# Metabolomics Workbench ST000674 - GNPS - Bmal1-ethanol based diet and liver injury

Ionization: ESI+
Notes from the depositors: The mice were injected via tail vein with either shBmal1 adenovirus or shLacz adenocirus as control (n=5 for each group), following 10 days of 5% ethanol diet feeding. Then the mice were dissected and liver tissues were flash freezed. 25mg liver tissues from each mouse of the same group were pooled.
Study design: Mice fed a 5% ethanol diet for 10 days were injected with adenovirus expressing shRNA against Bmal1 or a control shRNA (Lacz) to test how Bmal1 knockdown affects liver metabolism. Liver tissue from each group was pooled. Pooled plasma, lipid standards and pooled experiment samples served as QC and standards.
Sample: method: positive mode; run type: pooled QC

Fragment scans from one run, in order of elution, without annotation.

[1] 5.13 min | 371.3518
intense (>25%): [59.064, 88.112, 129.054, 285.273, 354.340, 371.357]
moderate (5-25%): [69.076, 100.111, 111.049, 353.331]

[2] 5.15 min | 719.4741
intense (>25%): [184.074, 219.174, 702.442, 719.469]
moderate (5-25%): [465.346, 496.287, 646.391, 701.536]

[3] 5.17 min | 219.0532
intense (>25%): [98.976, 158.999]
moderate (5-25%): [54.986, 159.032]

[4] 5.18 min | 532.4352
intense (>25%): [532.440]
moderate (5-25%): [88.119, 100.110]
faint (<5%): [74.103, 473.260]

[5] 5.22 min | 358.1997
intense (>25%): [341.092]
moderate (5-25%): [166.074, 313.142, 341.127]

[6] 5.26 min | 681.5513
intense (>25%): [622.475, 681.549]
moderate (5-25%): [498.484]
faint (<5%): [468.477, 474.469, 492.471, 509.185, 621.309]

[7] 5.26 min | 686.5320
intense (>25%): [184.073, 514.465, 638.448, 675.542, 686.527]
moderate (5-25%): [638.471, 669.413, 676.551]

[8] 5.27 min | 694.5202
intense (>25%): [579.531, 694.514]
moderate (5-25%): [474.469, 492.482, 664.978]
faint (<5%): [219.172, 220.175, 621.345, 654.402, 669.456]

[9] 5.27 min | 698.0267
intense (>25%): [514.456, 515.465, 638.451, 639.454]
moderate (5-25%): [698.022]

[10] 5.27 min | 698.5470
intense (>25%): [515.462, 639.454]
moderate (5-25%): [514.460, 638.449]

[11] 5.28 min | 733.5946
intense (>25%): [184.073, 675.540, 733.587]

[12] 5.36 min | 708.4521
intense (>25%): [88.113, 525.505, 621.342, 649.497]
moderate (5-25%): [501.491, 519.501, 524.505, 648.495, 678.985, 691.365]

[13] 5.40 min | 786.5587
intense (>25%): [184.072, 768.581]
moderate (5-25%): [575.504, 601.516, 627.520, 664.470, 665.495, 723.547, 724.544, 728.523]

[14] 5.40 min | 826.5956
intense (>25%): [808.582, 826.589]
moderate (5-25%): [184.073]

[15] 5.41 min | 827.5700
intense (>25%): [809.586]
moderate (5-25%): [184.073]

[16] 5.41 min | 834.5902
intense (>25%): [834.593]
moderate (5-25%): [184.073, 469.365, 723.537, 775.504, 816.586]
faint (<5%): [388.354, 649.517, 651.512, 651.544]

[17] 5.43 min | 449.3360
intense (>25%): [59.063, 431.375, 449.337]
moderate (5-25%): [165.088, 166.094, 419.233, 429.377, 431.397]
faint (<5%): [164.085, 223.169]

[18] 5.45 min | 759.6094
intense (>25%): [184.073, 701.555]

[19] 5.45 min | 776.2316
intense (>25%): [355.070, 371.101, 776.231]
moderate (5-25%): [266.999, 281.050, 341.017, 429.087, 445.117, 503.105, 741.190]

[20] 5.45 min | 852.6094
intense (>25%): [834.598, 852.606]
moderate (5-25%): [184.073]

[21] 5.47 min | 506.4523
intense (>25%): [506.447]
moderate (5-25%): [59.063, 60.085, 88.116, 165.095, 429.369, 430.368]
faint (<5%): [60.071, 165.082, 198.917]

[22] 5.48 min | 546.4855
intense (>25%): [100.114, 546.488]
moderate (5-25%): [487.276]
faint (<5%): [83.088, 104.108, 429.365, 447.350]

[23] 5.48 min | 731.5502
intense (>25%): [184.072, 723.552]
moderate (5-25%): [184.088, 702.010, 723.532]

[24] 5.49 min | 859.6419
intense (>25%): [413.266]
moderate (5-25%): [469.366, 800.526]

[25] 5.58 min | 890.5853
intense (>25%): [610.317, 613.518, 828.486]
moderate (5-25%): [808.504, 808.535, 831.486, 849.441]
faint (<5%): [873.568]

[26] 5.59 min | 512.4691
intense (>25%): [512.463]
moderate (5-25%): [85.029, 133.086, 327.201, 495.383]
faint (<5%): [89.061, 177.111, 221.139, 453.387, 495.443]

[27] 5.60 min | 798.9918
intense (>25%): [184.075, 780.586, 781.549]
moderate (5-25%): [104.112, 149.029, 615.470]

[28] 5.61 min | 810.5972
intense (>25%): [792.585, 810.590]
moderate (5-25%): [184.072]
faint (<5%): [625.522, 651.540]

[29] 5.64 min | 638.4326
intense (>25%): [621.307, 638.429]
moderate (5-25%): [88.113, 223.052, 453.116, 509.180, 565.245]
faint (<5%): [271.201]

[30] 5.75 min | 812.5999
intense (>25%): [184.073, 754.533, 794.601, 812.605]
moderate (5-25%): [752.519]
faint (<5%): [776.527]
